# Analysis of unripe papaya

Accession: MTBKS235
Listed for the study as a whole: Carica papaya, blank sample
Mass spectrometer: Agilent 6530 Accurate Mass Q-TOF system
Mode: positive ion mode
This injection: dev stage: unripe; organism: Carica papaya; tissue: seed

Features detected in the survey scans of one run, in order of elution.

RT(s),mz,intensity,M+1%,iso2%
132,203.103,1.5e3,-,-
132,222.054,1.5e3,-,-
132,147.021,1.3e3,-,-
133,232.117,2.1e3,-,-
133,200.044,1.3e3,-,-
133,277.101,2.7e3,-,-
133,147.171,1.6e3,-,-
133,361.153,1.6e3,-,-
133,289.086,1.3e3,-,-
133,161.975,1.2e3,-,-
133,146.045,1.5e3,-,-
133,381.135,1.4e3,-,-
134,143.029,3.4e3,-,-
134,367.167,3.0e3,-,-
134,202.997,1.4e3,-,-
134,184.066,1.4e3,-,-
134,96.960,1.2e3,-,-
134,187.105,2.7e3,-,-
134,158.000,1.4e3,-,-
134,250.118,1.2e3,-,-
134,161.039,3.5e3,-,-
134,112.039,2.5e3,-,-
134,134.071,2.0e3,-,-
134,265.021,1.4e3,-,-
134,123.010,1.3e3,-,-
135,151.034,3.3e3,-,-
135,233.049,2.2e3,-,-
135,122.963,1.9e3,-,-
135,182.977,1.5e3,-,-
135,149.951,2.0e3,-,-
135,130.966,1.4e3,-,-
135,179.052,1.5e3,-,-
135,128.951,1.2e3,-,-
135,97.968,2.5e3,-,-
136,314.105,2.1e3,-,-
136,168.051,2.1e3,-,-
136,125.985,1.9e3,-,-
136,87.053,1.2e3,-,-
136,119.033,1.7e3,-,-
136,211.075,1.6e3,-,-
